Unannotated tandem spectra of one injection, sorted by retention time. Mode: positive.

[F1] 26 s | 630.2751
m/z:101.075 | rel_int:6
m/z:145.055 | rel_int:7
m/z:157.100 | rel_int:5
m/z:159.077 | rel_int:11
m/z:167.080 | rel_int:6
m/z:171.079 | rel_int:9
m/z:173.089 | rel_int:5
m/z:187.073 | rel_int:8
m/z:197.093 | rel_int:6
m/z:199.105 | rel_int:12
m/z:203.104 | rel_int:7
m/z:217.116 | rel_int:7
m/z:242.110 | rel_int:11
m/z:268.129 | rel_int:6
m/z:274.139 | rel_int:36
m/z:275.140 | rel_int:9
m/z:301.152 | rel_int:6
m/z:312.088 | rel_int:6
m/z:331.163 | rel_int:37
m/z:332.161 | rel_int:9
m/z:337.148 | rel_int:12
m/z:346.115 | rel_int:6
m/z:351.167 | rel_int:9
m/z:355.162 | rel_int:8
m/z:388.182 | rel_int:5
m/z:426.157 | rel_int:7
m/z:426.202 | rel_int:13
m/z:444.211 | rel_int:62
m/z:445.214 | rel_int:12
m/z:465.210 | rel_int:7
m/z:483.221 | rel_int:9
m/z:501.229 | rel_int:100
m/z:502.232 | rel_int:24
m/z:503.240 | rel_int:9
m/z:612.271 | rel_int:6
m/z:628.291 | rel_int:7

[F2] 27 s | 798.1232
m/z:132.043 | rel_int:5
m/z:160.076 | rel_int:100
m/z:161.078 | rel_int:9
m/z:177.102 | rel_int:100
m/z:178.105 | rel_int:15
m/z:622.035 | rel_int:5

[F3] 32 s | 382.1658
m/z:84.960 | rel_int:5
m/z:138.023 | rel_int:5
m/z:156.034 | rel_int:10
m/z:174.045 | rel_int:8
m/z:184.028 | rel_int:98
m/z:185.031 | rel_int:6
m/z:202.039 | rel_int:100
m/z:203.041 | rel_int:6
m/z:220.049 | rel_int:37
m/z:283.095 | rel_int:16

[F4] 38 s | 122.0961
m/z:77.038 | rel_int:52
m/z:79.054 | rel_int:39
m/z:95.048 | rel_int:21
m/z:103.054 | rel_int:57
m/z:104.057 | rel_int:8
m/z:105.044 | rel_int:17
m/z:105.069 | rel_int:100
m/z:106.073 | rel_int:9

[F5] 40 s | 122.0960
m/z:77.038 | rel_int:51
m/z:78.042 | rel_int:5
m/z:79.053 | rel_int:41
m/z:95.048 | rel_int:20
m/z:103.054 | rel_int:78
m/z:104.058 | rel_int:9
m/z:105.044 | rel_int:26
m/z:105.069 | rel_int:100
m/z:106.072 | rel_int:11

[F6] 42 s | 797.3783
m/z:185.090 | rel_int:7
m/z:187.070 | rel_int:6
m/z:298.148 | rel_int:5
m/z:301.149 | rel_int:12
m/z:358.173 | rel_int:6
m/z:359.177 | rel_int:6
m/z:455.224 | rel_int:71
m/z:456.225 | rel_int:11
m/z:794.376 | rel_int:6
m/z:797.377 | rel_int:100

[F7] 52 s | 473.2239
m/z:116.070 | rel_int:22
m/z:129.067 | rel_int:5
m/z:167.084 | rel_int:4
m/z:195.076 | rel_int:70
m/z:196.078 | rel_int:9
m/z:223.071 | rel_int:100
m/z:224.074 | rel_int:11
m/z:232.144 | rel_int:6
m/z:294.146 | rel_int:15
m/z:322.138 | rel_int:11

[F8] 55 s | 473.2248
m/z:116.071 | rel_int:13
m/z:188.072 | rel_int:6
m/z:195.077 | rel_int:50
m/z:213.090 | rel_int:4
m/z:223.071 | rel_int:100
m/z:224.074 | rel_int:15
m/z:294.144 | rel_int:11
m/z:322.141 | rel_int:7

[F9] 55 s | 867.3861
m/z:171.079 | rel_int:6
m/z:249.066 | rel_int:5
m/z:284.118 | rel_int:7
m/z:325.158 | rel_int:5
m/z:414.198 | rel_int:11
m/z:438.205 | rel_int:9
m/z:454.185 | rel_int:9
m/z:511.254 | rel_int:55
m/z:512.258 | rel_int:12
m/z:568.275 | rel_int:11
m/z:606.277 | rel_int:8
m/z:681.320 | rel_int:100
m/z:682.321 | rel_int:15
m/z:683.325 | rel_int:10
m/z:792.355 | rel_int:5
m/z:867.384 | rel_int:69

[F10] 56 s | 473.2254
m/z:116.071 | rel_int:17
m/z:195.077 | rel_int:60
m/z:196.079 | rel_int:8
m/z:213.087 | rel_int:4
m/z:223.071 | rel_int:100
m/z:224.075 | rel_int:15
m/z:294.144 | rel_int:15
m/z:322.140 | rel_int:11

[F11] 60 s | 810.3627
m/z:171.078 | rel_int:19
m/z:173.092 | rel_int:5
m/z:244.128 | rel_int:6
m/z:268.133 | rel_int:7
m/z:284.122 | rel_int:6
m/z:351.168 | rel_int:5
m/z:357.148 | rel_int:6
m/z:357.175 | rel_int:9
m/z:358.181 | rel_int:5
m/z:438.200 | rel_int:12
m/z:454.229 | rel_int:64
m/z:455.196 | rel_int:5
m/z:455.235 | rel_int:12
m/z:511.246 | rel_int:6
m/z:549.228 | rel_int:5
m/z:567.206 | rel_int:6
m/z:624.298 | rel_int:100
m/z:625.298 | rel_int:38
m/z:626.300 | rel_int:7
m/z:810.365 | rel_int:55

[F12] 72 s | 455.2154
m/z:116.070 | rel_int:13
m/z:189.086 | rel_int:5
m/z:195.077 | rel_int:70
m/z:196.080 | rel_int:16
m/z:213.084 | rel_int:4
m/z:215.137 | rel_int:6
m/z:223.071 | rel_int:100
m/z:224.076 | rel_int:12
m/z:294.142 | rel_int:5
m/z:322.139 | rel_int:5

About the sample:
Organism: Acinonyx jubatus
Acquired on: maXis
Preparation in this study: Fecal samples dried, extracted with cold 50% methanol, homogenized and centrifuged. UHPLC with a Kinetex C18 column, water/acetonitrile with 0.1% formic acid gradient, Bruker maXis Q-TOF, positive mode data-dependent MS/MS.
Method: C18 UHPLC, maXis Q-TOF, positive mode
Material: feces
Extract: 50% methanol
Treatment: diet transition phase 3
Project: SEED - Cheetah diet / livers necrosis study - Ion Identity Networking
